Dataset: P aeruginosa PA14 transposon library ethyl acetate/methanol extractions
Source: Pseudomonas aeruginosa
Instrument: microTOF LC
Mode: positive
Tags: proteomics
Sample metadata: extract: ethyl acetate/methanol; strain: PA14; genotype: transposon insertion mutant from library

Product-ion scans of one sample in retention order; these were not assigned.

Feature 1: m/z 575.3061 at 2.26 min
less abundant, 5-25%: 429.2162, 70.0646, 575.3141, 120.0823
abundant, >25%: 428.2161, 217.1326, 331.1636, 245.1248, 226.1198, 234.1098

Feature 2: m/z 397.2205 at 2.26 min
less abundant, 5-25%: 183.1505, 110.0696, 70.0661, 155.0901, 217.1104, 249.0935, 266.1158, 264.1288, 143.1168
abundant, >25%: 229.1532

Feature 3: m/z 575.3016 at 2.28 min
less abundant, 5-25%: 429.2177, 218.1329, 120.0821, 216.1000, 234.1074
abundant, >25%: 428.2145, 217.1329, 331.1628, 245.1294, 226.1188

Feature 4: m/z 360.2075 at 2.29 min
less abundant, 5-25%: 230.1615, 104.0549, 181.0999, 86.0962, 217.1397, 201.1100, 183.1266, 247.1260, 120.0793
abundant, >25%: 229.1554

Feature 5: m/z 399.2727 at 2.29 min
low abundance, <5%: 113.0725, 358.1176, 170.1260
less abundant, 5-25%: 230.1575, 183.1525, 215.1378, 213.1258
abundant, >25%: 229.1556, 143.1179, 70.0667

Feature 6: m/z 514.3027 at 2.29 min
abundant, >25%: 284.1238, 415.2180, 229.1568, 155.0813, 127.0872, 187.0708, 169.1329, 197.1292, 213.1214, 70.0674

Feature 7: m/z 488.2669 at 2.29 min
less abundant, 5-25%: 70.0663, 342.1885, 233.1289, 215.1378
abundant, >25%: 244.1295, 341.1830, 217.1362, 245.1238, 147.0760, 120.0827

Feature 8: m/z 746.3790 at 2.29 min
less abundant, 5-25%: 683.3650, 488.2888, 356.1281, 226.1569, 259.0756, 475.2009, 489.2895
abundant, >25%: 244.1665, 217.1334, 682.3558

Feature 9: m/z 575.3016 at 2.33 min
less abundant, 5-25%: 70.0662, 575.3002, 429.2129, 234.1157
abundant, >25%: 428.2155, 217.1330, 245.1294, 331.1616, 120.0837, 226.1187

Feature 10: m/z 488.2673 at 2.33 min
less abundant, 5-25%: 342.1882, 218.1373, 261.1242, 233.1302
abundant, >25%: 217.1350, 244.1284, 341.1808, 245.1286, 120.0843, 147.0787

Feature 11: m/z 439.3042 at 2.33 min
less abundant, 5-25%: 212.1481, 230.1540, 200.1411, 116.0732, 126.0600
abundant, >25%: 229.1562, 211.1462, 326.2050, 213.1227, 183.1498

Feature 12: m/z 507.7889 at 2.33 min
less abundant, 5-25%: 235.1200, 446.2221, 266.1325, 363.1710, 213.1271, 345.1773, 155.0950, 474.2108
abundant, >25%: 217.1195, 314.1718
